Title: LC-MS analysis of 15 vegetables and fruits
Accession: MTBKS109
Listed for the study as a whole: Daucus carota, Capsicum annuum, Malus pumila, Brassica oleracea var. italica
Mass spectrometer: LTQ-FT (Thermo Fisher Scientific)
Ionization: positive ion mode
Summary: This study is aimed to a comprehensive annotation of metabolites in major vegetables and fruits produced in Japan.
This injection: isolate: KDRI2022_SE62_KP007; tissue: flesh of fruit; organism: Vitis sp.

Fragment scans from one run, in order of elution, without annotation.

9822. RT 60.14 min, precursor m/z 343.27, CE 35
Mz:307.21 | height:58; Mz:325.24 | height:999

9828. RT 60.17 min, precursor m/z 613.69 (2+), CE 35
Mz:352.24 | height:289; Mz:354.37 | height:288; Mz:359.42 | height:226; Mz:371.62 | height:396; Mz:395.20 | height:220; Mz:479.79 | height:366; Mz:553.75 | height:333; Mz:554.55 | height:999; Mz:557.09 | height:440; Mz:567.40 | height:288; Mz:568.71 | height:439; Mz:570.22 | height:387; Mz:581.36 | height:303; Mz:589.26 | height:662; Mz:592.78 | height:219; Mz:596.23 | height:268; Mz:763.05 | height:268; Mz:1186.07 | height:328

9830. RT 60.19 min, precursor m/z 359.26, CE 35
Mz:123.02 | height:22; Mz:137.10 | height:22; Mz:163.11 | height:22; Mz:179.11 | height:22; Mz:197.09 | height:22; Mz:211.08 | height:31; Mz:247.23 | height:30; Mz:251.17 | height:53; Mz:255.01 | height:33; Mz:268.96 | height:48; Mz:271.14 | height:114; Mz:292.43 | height:21; Mz:313.35 | height:48; Mz:317.81 | height:84; Mz:323.27 | height:170; Mz:341.20 | height:999; Mz:342.28 | height:29; Mz:349.62 | height:21

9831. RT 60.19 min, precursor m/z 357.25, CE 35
Mz:197.11 | height:24; Mz:199.01 | height:31; Mz:209.09 | height:42; Mz:226.91 | height:22; Mz:263.32 | height:25; Mz:267.09 | height:29; Mz:269.11 | height:21; Mz:283.10 | height:35; Mz:297.07 | height:34; Mz:315.90 | height:25; Mz:321.17 | height:110; Mz:339.22 | height:999

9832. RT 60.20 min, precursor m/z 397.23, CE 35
Mz:207.13 | height:36; Mz:209.02 | height:49; Mz:237.05 | height:57; Mz:253.15 | height:33; Mz:269.14 | height:23; Mz:279.33 | height:35; Mz:283.16 | height:27; Mz:288.04 | height:26; Mz:295.27 | height:24; Mz:323.28 | height:68; Mz:325.51 | height:25; Mz:337.27 | height:53; Mz:339.35 | height:68; Mz:351.14 | height:72; Mz:361.69 | height:62; Mz:378.56 | height:99; Mz:379.35 | height:999; Mz:380.32 | height:59

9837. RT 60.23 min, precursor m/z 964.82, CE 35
Mz:432.04 | height:999; Mz:777.03 | height:999; Mz:831.95 | height:487; Mz:884.38 | height:213; Mz:918.40 | height:702; Mz:947.49 | height:843

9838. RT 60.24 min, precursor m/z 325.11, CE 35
Mz:212.10 | height:40; Mz:268.14 | height:999; Mz:269.14 | height:209; Mz:288.84 | height:25; Mz:307.22 | height:41

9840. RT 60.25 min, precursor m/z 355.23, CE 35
Mz:185.08 | height:20; Mz:210.94 | height:33; Mz:223.13 | height:21; Mz:239.17 | height:27; Mz:253.13 | height:23; Mz:257.13 | height:23; Mz:261.27 | height:32; Mz:267.08 | height:73; Mz:295.23 | height:28; Mz:297.16 | height:38; Mz:313.80 | height:391; Mz:319.31 | height:53; Mz:327.25 | height:46; Mz:331.62 | height:21; Mz:337.29 | height:999

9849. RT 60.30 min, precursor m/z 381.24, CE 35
Mz:195.05 | height:36; Mz:209.05 | height:30; Mz:238.91 | height:33; Mz:265.17 | height:37; Mz:267.02 | height:40; Mz:279.14 | height:36; Mz:291.08 | height:88; Mz:293.16 | height:67; Mz:307.18 | height:35; Mz:308.53 | height:31; Mz:321.16 | height:110; Mz:323.27 | height:68; Mz:337.10 | height:66; Mz:345.55 | height:40; Mz:357.84 | height:34; Mz:363.25 | height:999; Mz:371.62 | height:42; Mz:374.61 | height:33

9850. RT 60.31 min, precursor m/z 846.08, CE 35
Mz:287.28 | height:192; Mz:383.32 | height:103; Mz:499.26 | height:106; Mz:526.44 | height:733; Mz:655.41 | height:541; Mz:730.30 | height:418; Mz:777.06 | height:627; Mz:798.45 | height:999; Mz:805.78 | height:192; Mz:811.37 | height:192; Mz:828.91 | height:380; Mz:829.74 | height:167

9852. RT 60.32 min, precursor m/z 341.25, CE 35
Mz:108.90 | height:45; Mz:135.14 | height:21; Mz:148.98 | height:23; Mz:181.09 | height:26; Mz:193.16 | height:25; Mz:247.13 | height:33; Mz:267.19 | height:29; Mz:305.20 | height:61; Mz:323.27 | height:999

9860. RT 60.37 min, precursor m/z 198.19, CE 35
Mz:66.81 | height:211; Mz:68.81 | height:431; Mz:71.92 | height:160; Mz:80.89 | height:476; Mz:82.95 | height:999; Mz:85.81 | height:202; Mz:92.94 | height:460; Mz:94.89 | height:349; Mz:96.94 | height:939; Mz:99.88 | height:320; Mz:107.00 | height:473; Mz:110.98 | height:405; Mz:113.94 | height:285; Mz:120.91 | height:423; Mz:125.00 | height:178; Mz:128.00 | height:216; Mz:135.01 | height:175; Mz:180.00 | height:264

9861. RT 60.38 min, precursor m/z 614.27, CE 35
Mz:200.98 | height:390; Mz:293.25 | height:332; Mz:305.15 | height:261; Mz:309.36 | height:376; Mz:379.15 | height:262; Mz:426.24 | height:276; Mz:442.16 | height:262; Mz:458.56 | height:282; Mz:499.57 | height:421; Mz:507.13 | height:282; Mz:532.00 | height:770; Mz:554.21 | height:406; Mz:555.39 | height:611; Mz:564.95 | height:340; Mz:576.07 | height:999; Mz:595.23 | height:209; Mz:596.57 | height:625; Mz:614.01 | height:778

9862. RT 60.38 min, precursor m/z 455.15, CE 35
Mz:199.09 | height:222; Mz:215.08 | height:523; Mz:239.18 | height:55; Mz:251.16 | height:32; Mz:255.21 | height:214; Mz:297.20 | height:35; Mz:329.37 | height:34; Mz:331.32 | height:55; Mz:333.18 | height:46; Mz:343.23 | height:241; Mz:345.13 | height:110; Mz:348.18 | height:127; Mz:349.12 | height:999; Mz:361.14 | height:982; Mz:409.21 | height:46; Mz:419.20 | height:35; Mz:436.63 | height:97; Mz:437.23 | height:746

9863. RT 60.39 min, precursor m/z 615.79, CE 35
Mz:369.29 | height:171; Mz:373.03 | height:136; Mz:411.06 | height:159; Mz:483.32 | height:104; Mz:486.96 | height:132; Mz:511.94 | height:324; Mz:543.55 | height:113; Mz:548.09 | height:101; Mz:558.98 | height:148; Mz:570.06 | height:154; Mz:571.75 | height:106; Mz:575.19 | height:110; Mz:581.37 | height:172; Mz:582.23 | height:260; Mz:586.21 | height:164; Mz:594.45 | height:449; Mz:597.25 | height:999; Mz:600.89 | height:109

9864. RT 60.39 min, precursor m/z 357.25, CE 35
Mz:197.07 | height:21; Mz:209.15 | height:38; Mz:225.08 | height:30; Mz:229.07 | height:21; Mz:241.01 | height:23; Mz:245.28 | height:58; Mz:263.19 | height:34; Mz:269.23 | height:24; Mz:283.05 | height:36; Mz:297.20 | height:28; Mz:303.21 | height:21; Mz:316.01 | height:84; Mz:321.27 | height:126; Mz:339.20 | height:999

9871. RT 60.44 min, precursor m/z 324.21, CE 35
Mz:212.03 | height:38; Mz:268.16 | height:999

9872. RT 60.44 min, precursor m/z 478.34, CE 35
Mz:206.09 | height:23; Mz:224.15 | height:83; Mz:280.23 | height:46; Mz:298.38 | height:57; Mz:316.36 | height:999; Mz:358.32 | height:52; Mz:424.39 | height:25; Mz:442.36 | height:67; Mz:460.42 | height:109

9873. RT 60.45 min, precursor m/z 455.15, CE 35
Mz:181.11 | height:41; Mz:197.15 | height:34; Mz:199.13 | height:195; Mz:215.11 | height:492; Mz:225.17 | height:45; Mz:239.11 | height:58; Mz:251.10 | height:37; Mz:255.13 | height:182; Mz:267.11 | height:47; Mz:343.26 | height:190; Mz:345.18 | height:70; Mz:347.24 | height:93; Mz:348.39 | height:152; Mz:349.19 | height:734; Mz:361.11 | height:999; Mz:397.10 | height:34; Mz:409.35 | height:44; Mz:437.25 | height:646

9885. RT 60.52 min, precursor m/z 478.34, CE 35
Mz:206.07 | height:32; Mz:224.15 | height:61; Mz:280.28 | height:49; Mz:298.37 | height:67; Mz:316.28 | height:999; Mz:340.41 | height:21; Mz:358.41 | height:44; Mz:424.36 | height:24; Mz:442.33 | height:75; Mz:460.29 | height:135

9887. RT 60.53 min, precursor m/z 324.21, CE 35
Mz:212.15 | height:32; Mz:268.15 | height:999

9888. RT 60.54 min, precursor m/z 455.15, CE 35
Mz:199.01 | height:175; Mz:215.11 | height:479; Mz:239.07 | height:48; Mz:251.02 | height:36; Mz:255.14 | height:164; Mz:266.96 | height:58; Mz:287.12 | height:29; Mz:316.99 | height:36; Mz:332.05 | height:53; Mz:333.24 | height:43; Mz:343.14 | height:310; Mz:345.22 | height:88; Mz:347.18 | height:55; Mz:348.19 | height:90; Mz:349.12 | height:999; Mz:361.23 | height:750; Mz:436.55 | height:178; Mz:437.17 | height:568

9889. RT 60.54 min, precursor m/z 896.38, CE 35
Mz:298.27 | height:107; Mz:558.25 | height:151; Mz:734.30 | height:999

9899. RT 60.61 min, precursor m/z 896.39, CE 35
Mz:298.29 | height:124; Mz:558.25 | height:130; Mz:734.30 | height:999; Mz:860.45 | height:26

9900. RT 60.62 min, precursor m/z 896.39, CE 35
Mz:298.25 | height:141; Mz:299.18 | height:49; Mz:558.33 | height:139; Mz:559.38 | height:70; Mz:734.23 | height:999; Mz:735.28 | height:559

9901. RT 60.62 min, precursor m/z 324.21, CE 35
Mz:212.02 | height:35; Mz:268.13 | height:999

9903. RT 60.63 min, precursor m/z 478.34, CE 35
Mz:224.14 | height:64; Mz:280.47 | height:29; Mz:298.32 | height:57; Mz:316.26 | height:999; Mz:340.42 | height:29; Mz:358.28 | height:85; Mz:442.38 | height:79; Mz:460.26 | height:165

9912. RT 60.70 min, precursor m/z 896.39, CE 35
Mz:298.33 | height:132; Mz:558.26 | height:143; Mz:734.26 | height:999

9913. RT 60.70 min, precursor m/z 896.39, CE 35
Mz:298.26 | height:144; Mz:299.34 | height:28; Mz:558.26 | height:152; Mz:559.39 | height:44; Mz:734.30 | height:999; Mz:735.37 | height:396

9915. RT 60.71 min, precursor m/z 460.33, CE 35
Mz:262.24 | height:476; Mz:264.23 | height:55; Mz:280.31 | height:352; Mz:298.17 | height:92; Mz:424.41 | height:39; Mz:442.29 | height:999

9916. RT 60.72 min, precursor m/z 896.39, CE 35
Mz:298.33 | height:167; Mz:299.34 | height:92; Mz:558.36 | height:49; Mz:559.29 | height:92; Mz:559.92 | height:25; Mz:560.54 | height:47; Mz:734.31 | height:303; Mz:735.28 | height:999; Mz:736.34 | height:669; Mz:862.43 | height:21

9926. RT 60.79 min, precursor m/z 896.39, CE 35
Mz:298.23 | height:159; Mz:299.39 | height:38; Mz:558.25 | height:126; Mz:559.40 | height:85; Mz:734.27 | height:999; Mz:735.25 | height:761; Mz:879.32 | height:21

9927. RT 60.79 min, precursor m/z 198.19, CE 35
Mz:68.85 | height:403; Mz:71.94 | height:201; Mz:78.91 | height:197; Mz:80.84 | height:477; Mz:82.91 | height:999; Mz:85.98 | height:164; Mz:92.95 | height:436; Mz:94.89 | height:511; Mz:96.97 | height:659; Mz:99.93 | height:382; Mz:106.99 | height:526; Mz:109.03 | height:170; Mz:110.98 | height:393; Mz:113.94 | height:244; Mz:120.89 | height:422; Mz:128.05 | height:166; Mz:163.12 | height:220; Mz:180.10 | height:304

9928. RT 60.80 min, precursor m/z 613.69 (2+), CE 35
Mz:237.23 | height:371; Mz:339.30 | height:402; Mz:357.17 | height:456; Mz:397.59 | height:874; Mz:441.27 | height:272; Mz:484.27 | height:287; Mz:487.31 | height:270; Mz:507.55 | height:309; Mz:510.38 | height:540; Mz:546.61 | height:588; Mz:564.42 | height:334; Mz:572.01 | height:371; Mz:592.04 | height:663; Mz:595.48 | height:866; Mz:596.75 | height:942; Mz:597.53 | height:835; Mz:604.49 | height:999; Mz:795.48 | height:274

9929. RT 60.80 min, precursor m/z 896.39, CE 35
Mz:281.22 | height:59; Mz:298.31 | height:194; Mz:299.31 | height:70; Mz:437.81 | height:25; Mz:558.49 | height:82; Mz:559.36 | height:223; Mz:560.36 | height:28; Mz:718.09 | height:21; Mz:734.29 | height:400; Mz:735.32 | height:999; Mz:736.33 | height:805

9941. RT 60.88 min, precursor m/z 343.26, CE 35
Mz:254.97 | height:24; Mz:269.14 | height:23; Mz:307.28 | height:50; Mz:325.24 | height:999

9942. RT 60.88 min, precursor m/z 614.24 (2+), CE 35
Mz:309.23 | height:576; Mz:325.02 | height:547; Mz:370.11 | height:366; Mz:479.13 | height:366; Mz:480.03 | height:340; Mz:526.14 | height:496; Mz:527.33 | height:347; Mz:531.82 | height:391; Mz:547.05 | height:433; Mz:567.80 | height:691; Mz:569.54 | height:812; Mz:578.11 | height:467; Mz:595.44 | height:999; Mz:596.28 | height:969; Mz:597.11 | height:365; Mz:618.25 | height:553; Mz:631.55 | height:468; Mz:944.51 | height:355

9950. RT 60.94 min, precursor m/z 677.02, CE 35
Mz:248.90 | height:497; Mz:286.17 | height:169; Mz:294.17 | height:291; Mz:497.38 | height:191; Mz:500.03 | height:340; Mz:503.37 | height:294; Mz:508.31 | height:296; Mz:557.16 | height:197; Mz:577.75 | height:186; Mz:583.48 | height:292; Mz:589.47 | height:245; Mz:595.47 | height:999; Mz:631.03 | height:310; Mz:634.81 | height:515; Mz:638.98 | height:520; Mz:640.48 | height:606; Mz:658.30 | height:622; Mz:659.16 | height:659

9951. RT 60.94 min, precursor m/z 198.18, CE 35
Mz:66.84 | height:167; Mz:68.89 | height:478; Mz:71.92 | height:154; Mz:80.91 | height:474; Mz:82.82 | height:999; Mz:92.96 | height:511; Mz:94.89 | height:513; Mz:96.86 | height:953; Mz:99.94 | height:291; Mz:106.84 | height:566; Mz:109.03 | height:173; Mz:110.91 | height:343; Mz:113.88 | height:308; Mz:121.01 | height:504; Mz:127.99 | height:310; Mz:156.03 | height:213; Mz:163.11 | height:192; Mz:180.13 | height:260

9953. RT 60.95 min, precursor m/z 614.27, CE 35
Mz:264.24 | height:100; Mz:303.38 | height:159; Mz:326.01 | height:108; Mz:371.26 | height:90; Mz:402.03 | height:107; Mz:426.40 | height:122; Mz:527.39 | height:410; Mz:538.25 | height:120; Mz:542.01 | height:142; Mz:553.26 | height:166; Mz:568.43 | height:214; Mz:577.07 | height:212; Mz:577.73 | height:221; Mz:578.79 | height:265; Mz:594.28 | height:114; Mz:595.35 | height:144; Mz:596.29 | height:999; Mz:597.29 | height:242

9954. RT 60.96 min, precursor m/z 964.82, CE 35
Mz:573.51 | height:394; Mz:640.47 | height:203; Mz:790.42 | height:954; Mz:853.17 | height:408; Mz:901.89 | height:999; Mz:946.82 | height:244

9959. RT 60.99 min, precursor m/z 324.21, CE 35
Mz:212.04 | height:33; Mz:268.13 | height:999

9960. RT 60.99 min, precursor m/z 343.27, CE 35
Mz:307.23 | height:41; Mz:325.25 | height:999

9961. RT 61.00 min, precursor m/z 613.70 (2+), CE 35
Mz:313.35 | height:108; Mz:327.42 | height:111; Mz:353.26 | height:93; Mz:399.42 | height:111; Mz:455.45 | height:209; Mz:468.79 | height:153; Mz:474.04 | height:172; Mz:494.21 | height:239; Mz:507.33 | height:116; Mz:528.38 | height:180; Mz:539.33 | height:119; Mz:555.57 | height:102; Mz:568.28 | height:152; Mz:575.51 | height:132; Mz:582.37 | height:176; Mz:583.43 | height:117; Mz:590.54 | height:119; Mz:596.10 | height:999

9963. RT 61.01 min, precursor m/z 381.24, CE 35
Mz:194.89 | height:40; Mz:263.07 | height:30; Mz:267.16 | height:60; Mz:281.14 | height:40; Mz:291.02 | height:100; Mz:293.32 | height:70; Mz:295.19 | height:24; Mz:307.49 | height:26; Mz:308.52 | height:48; Mz:321.20 | height:57; Mz:323.15 | height:79; Mz:335.08 | height:51; Mz:337.30 | height:28; Mz:339.44 | height:27; Mz:340.08 | height:42; Mz:353.26 | height:45; Mz:363.21 | height:999; Mz:364.40 | height:51

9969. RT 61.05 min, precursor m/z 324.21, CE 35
Mz:212.03 | height:36; Mz:268.16 | height:999

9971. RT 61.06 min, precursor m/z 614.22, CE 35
Mz:208.90 | height:204; Mz:270.87 | height:202; Mz:327.20 | height:252; Mz:337.39 | height:293; Mz:341.00 | height:318; Mz:367.21 | height:999; Mz:399.30 | height:198; Mz:406.34 | height:208; Mz:455.29 | height:431; Mz:479.84 | height:514; Mz:499.14 | height:349; Mz:520.25 | height:251; Mz:553.35 | height:405; Mz:555.52 | height:382; Mz:582.48 | height:317; Mz:596.13 | height:623; Mz:597.05 | height:634; Mz:604.46 | height:297

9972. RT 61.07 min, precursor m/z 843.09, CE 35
Mz:450.03 | height:84; Mz:499.26 | height:118; Mz:510.99 | height:201; Mz:591.26 | height:72; Mz:599.16 | height:63; Mz:615.36 | height:999; Mz:631.28 | height:38; Mz:681.66 | height:275; Mz:754.84 | height:55; Mz:763.38 | height:300; Mz:785.55 | height:92; Mz:823.61 | height:153; Mz:824.61 | height:127; Mz:825.24 | height:317

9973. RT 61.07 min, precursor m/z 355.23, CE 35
Mz:223.10 | height:30; Mz:261.33 | height:22; Mz:267.06 | height:38; Mz:281.09 | height:26; Mz:295.29 | height:24; Mz:297.29 | height:29; Mz:313.93 | height:349; Mz:319.12 | height:32; Mz:331.75 | height:90; Mz:337.28 | height:999

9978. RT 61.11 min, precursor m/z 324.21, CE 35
Mz:212.00 | height:29; Mz:268.14 | height:999

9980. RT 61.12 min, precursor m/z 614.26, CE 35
Mz:306.42 | height:539; Mz:307.30 | height:189; Mz:324.35 | height:225; Mz:440.27 | height:404; Mz:441.26 | height:207; Mz:457.50 | height:228; Mz:498.14 | height:334; Mz:508.02 | height:201; Mz:555.51 | height:939; Mz:556.43 | height:618; Mz:578.13 | height:313; Mz:579.05 | height:201; Mz:582.28 | height:207; Mz:591.38 | height:493; Mz:595.81 | height:999; Mz:596.66 | height:425; Mz:597.40 | height:190; Mz:604.67 | height:569

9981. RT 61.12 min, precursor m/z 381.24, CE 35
Mz:193.05 | height:44; Mz:209.13 | height:36; Mz:237.18 | height:31; Mz:251.12 | height:29; Mz:281.32 | height:45; Mz:290.95 | height:36; Mz:293.26 | height:86; Mz:307.04 | height:51; Mz:308.34 | height:34; Mz:321.28 | height:88; Mz:323.25 | height:119; Mz:334.95 | height:49; Mz:339.81 | height:46; Mz:353.23 | height:27; Mz:363.28 | height:999; Mz:364.25 | height:68; Mz:370.07 | height:47; Mz:372.12 | height:34

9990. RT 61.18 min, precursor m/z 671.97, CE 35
Mz:283.61 | height:229; Mz:305.35 | height:666; Mz:309.39 | height:190; Mz:314.30 | height:209; Mz:321.17 | height:428; Mz:338.37 | height:485; Mz:355.05 | height:153; Mz:383.01 | height:159; Mz:389.24 | height:162; Mz:396.38 | height:361; Mz:397.28 | height:136; Mz:525.07 | height:171; Mz:541.37 | height:303; Mz:573.39 | height:257; Mz:622.24 | height:246; Mz:625.12 | height:262; Mz:648.27 | height:331; Mz:653.75 | height:999

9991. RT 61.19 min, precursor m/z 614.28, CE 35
Mz:307.11 | height:183; Mz:314.76 | height:122; Mz:349.43 | height:160; Mz:353.34 | height:357; Mz:391.33 | height:112; Mz:451.03 | height:348; Mz:454.82 | height:141; Mz:464.34 | height:171; Mz:516.54 | height:134; Mz:523.75 | height:174; Mz:555.03 | height:269; Mz:556.19 | height:635; Mz:570.81 | height:132; Mz:572.80 | height:205; Mz:583.29 | height:511; Mz:594.62 | height:999; Mz:595.90 | height:599; Mz:596.93 | height:537

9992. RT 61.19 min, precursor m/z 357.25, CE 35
Mz:196.98 | height:25; Mz:209.13 | height:43; Mz:213.12 | height:21; Mz:245.33 | height:37; Mz:249.19 | height:25; Mz:265.09 | height:23; Mz:283.33 | height:58; Mz:297.04 | height:36; Mz:315.91 | height:31; Mz:321.30 | height:92; Mz:325.42 | height:27; Mz:329.53 | height:20; Mz:339.33 | height:999; Mz:348.13 | height:24

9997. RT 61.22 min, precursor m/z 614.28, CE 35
Mz:199.17 | height:167; Mz:293.31 | height:101; Mz:307.22 | height:209; Mz:425.43 | height:189; Mz:450.51 | height:149; Mz:451.46 | height:120; Mz:487.20 | height:269; Mz:500.54 | height:108; Mz:508.57 | height:151; Mz:515.90 | height:125; Mz:551.70 | height:112; Mz:556.31 | height:209; Mz:557.13 | height:225; Mz:568.43 | height:108; Mz:577.57 | height:296; Mz:579.30 | height:108; Mz:595.89 | height:999; Mz:603.66 | height:359

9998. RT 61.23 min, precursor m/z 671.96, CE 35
Mz:209.99 | height:218; Mz:225.25 | height:267; Mz:313.38 | height:288; Mz:344.14 | height:213; Mz:355.06 | height:344; Mz:423.24 | height:625; Mz:477.12 | height:268; Mz:485.47 | height:246; Mz:521.85 | height:218; Mz:533.18 | height:322; Mz:539.41 | height:216; Mz:557.97 | height:321; Mz:581.85 | height:265; Mz:612.41 | height:518; Mz:635.92 | height:637; Mz:653.37 | height:999; Mz:654.35 | height:580; Mz:662.54 | height:414

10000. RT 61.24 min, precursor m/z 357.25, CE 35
Mz:209.04 | height:30; Mz:243.01 | height:22; Mz:245.16 | height:43; Mz:283.09 | height:45; Mz:315.79 | height:46; Mz:321.29 | height:102; Mz:339.32 | height:999; Mz:348.04 | height:23

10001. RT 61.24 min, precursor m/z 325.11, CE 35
Mz:212.09 | height:31; Mz:268.16 | height:999; Mz:269.22 | height:218; Mz:288.89 | height:34; Mz:307.21 | height:36

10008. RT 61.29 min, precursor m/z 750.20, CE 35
Mz:402.06 | height:132; Mz:466.90 | height:141; Mz:470.52 | height:176; Mz:478.32 | height:202; Mz:480.50 | height:171; Mz:569.97 | height:999; Mz:591.26 | height:236; Mz:608.54 | height:267; Mz:629.48 | height:258; Mz:654.38 | height:296; Mz:680.93 | height:271; Mz:682.61 | height:301; Mz:704.41 | height:118; Mz:706.35 | height:110; Mz:707.72 | height:176; Mz:713.37 | height:375; Mz:714.35 | height:159; Mz:731.43 | height:251

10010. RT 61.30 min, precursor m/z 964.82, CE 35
Mz:533.19 | height:884; Mz:561.23 | height:305; Mz:576.51 | height:288; Mz:650.00 | height:404; Mz:666.39 | height:920; Mz:915.62 | height:684; Mz:918.34 | height:243; Mz:928.76 | height:999

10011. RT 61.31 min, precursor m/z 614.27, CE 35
Mz:323.11 | height:385; Mz:340.23 | height:573; Mz:341.12 | height:242; Mz:380.99 | height:331; Mz:492.84 | height:488; Mz:514.50 | height:261; Mz:540.54 | height:236; Mz:546.89 | height:284; Mz:568.13 | height:260; Mz:569.67 | height:605; Mz:571.31 | height:257; Mz:579.15 | height:236; Mz:594.07 | height:483; Mz:595.65 | height:364; Mz:597.37 | height:730; Mz:604.10 | height:999; Mz:605.37 | height:266; Mz:613.89 | height:447

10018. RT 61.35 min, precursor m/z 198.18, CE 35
Mz:66.86 | height:251; Mz:68.93 | height:608; Mz:71.03 | height:199; Mz:78.89 | height:259; Mz:80.93 | height:599; Mz:82.96 | height:999; Mz:85.90 | height:199; Mz:92.95 | height:422; Mz:94.89 | height:605; Mz:96.90 | height:987; Mz:99.91 | height:339; Mz:106.96 | height:729; Mz:110.96 | height:362; Mz:113.96 | height:336; Mz:120.92 | height:596; Mz:124.88 | height:286; Mz:127.92 | height:420; Mz:180.08 | height:345

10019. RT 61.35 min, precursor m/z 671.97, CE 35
Mz:293.23 | height:304; Mz:398.12 | height:289; Mz:439.52 | height:150; Mz:483.63 | height:198; Mz:489.36 | height:189; Mz:499.59 | height:154; Mz:540.44 | height:250; Mz:541.47 | height:329; Mz:566.65 | height:548; Mz:574.32 | height:201; Mz:582.58 | height:207; Mz:593.73 | height:327; Mz:613.53 | height:210; Mz:624.71 | height:194; Mz:653.40 | height:999; Mz:654.46 | height:399; Mz:659.37 | height:609; Mz:672.07 | height:668

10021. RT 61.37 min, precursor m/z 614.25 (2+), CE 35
Mz:253.10 | height:307; Mz:367.32 | height:239; Mz:371.12 | height:289; Mz:433.97 | height:271; Mz:482.78 | height:399; Mz:483.91 | height:289; Mz:499.18 | height:233; Mz:538.39 | height:317; Mz:541.16 | height:451; Mz:549.44 | height:289; Mz:572.76 | height:289; Mz:577.51 | height:295; Mz:578.37 | height:245; Mz:595.63 | height:999; Mz:596.34 | height:357; Mz:597.50 | height:612; Mz:611.60 | height:246; Mz:848.79 | height:578

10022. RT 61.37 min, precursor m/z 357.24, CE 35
Mz:189.15 | height:26; Mz:209.06 | height:40; Mz:245.23 | height:24; Mz:265.19 | height:24; Mz:282.91 | height:39; Mz:297.26 | height:24; Mz:303.11 | height:21; Mz:311.02 | height:24; Mz:315.93 | height:53; Mz:321.20 | height:110; Mz:333.77 | height:23; Mz:339.25 | height:999

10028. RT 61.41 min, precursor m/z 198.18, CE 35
Mz:66.91 | height:221; Mz:68.95 | height:481; Mz:71.93 | height:159; Mz:78.86 | height:278; Mz:80.91 | height:555; Mz:82.88 | height:980; Mz:85.93 | height:165; Mz:92.97 | height:443; Mz:94.95 | height:456; Mz:96.88 | height:999; Mz:99.98 | height:420; Mz:106.98 | height:546; Mz:110.93 | height:412; Mz:114.00 | height:302; Mz:120.99 | height:537; Mz:128.08 | height:294; Mz:156.15 | height:183; Mz:180.06 | height:319

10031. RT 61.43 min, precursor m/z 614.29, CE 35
Mz:286.26 | height:188; Mz:381.31 | height:164; Mz:484.44 | height:391; Mz:498.26 | height:281; Mz:504.51 | height:186; Mz:510.33 | height:224; Mz:526.27 | height:567; Mz:549.05 | height:999; Mz:556.86 | height:170; Mz:560.28 | height:189; Mz:570.76 | height:207; Mz:578.36 | height:170; Mz:580.76 | height:686; Mz:590.65 | height:314; Mz:596.48 | height:702; Mz:597.39 | height:162; Mz:602.09 | height:334; Mz:605.64 | height:292

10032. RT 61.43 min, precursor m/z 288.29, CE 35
Mz:83.93 | height:34; Mz:101.95 | height:305; Mz:119.96 | height:654; Mz:214.23 | height:999; Mz:252.97 | height:21; Mz:256.12 | height:25; Mz:270.20 | height:170; Mz:271.13 | height:69; Mz:288.37 | height:165

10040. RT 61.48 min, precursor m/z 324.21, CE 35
Mz:212.04 | height:28; Mz:268.14 | height:999

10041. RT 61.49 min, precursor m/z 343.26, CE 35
Mz:247.19 | height:29; Mz:307.32 | height:33; Mz:325.25 | height:999

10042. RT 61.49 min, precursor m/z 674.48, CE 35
Mz:356.05 | height:428; Mz:360.10 | height:347; Mz:366.24 | height:418; Mz:429.42 | height:580; Mz:459.00 | height:397; Mz:476.26 | height:363; Mz:544.81 | height:612; Mz:578.19 | height:529; Mz:606.82 | height:369; Mz:618.82 | height:342; Mz:620.22 | height:287; Mz:627.09 | height:367; Mz:627.74 | height:420; Mz:630.49 | height:268; Mz:638.15 | height:338; Mz:644.38 | height:769; Mz:651.76 | height:999; Mz:655.93 | height:890

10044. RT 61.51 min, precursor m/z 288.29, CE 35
Mz:83.95 | height:117; Mz:87.93 | height:32; Mz:101.83 | height:289; Mz:120.06 | height:689; Mz:167.92 | height:74; Mz:174.97 | height:27; Mz:214.19 | height:999; Mz:224.92 | height:81; Mz:242.14 | height:107; Mz:242.97 | height:58; Mz:245.23 | height:52; Mz:246.91 | height:110; Mz:256.33 | height:59; Mz:260.13 | height:31; Mz:270.10 | height:397; Mz:270.97 | height:119; Mz:279.27 | height:45; Mz:288.24 | height:96

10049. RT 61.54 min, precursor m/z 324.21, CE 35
Mz:212.06 | height:31; Mz:268.14 | height:999
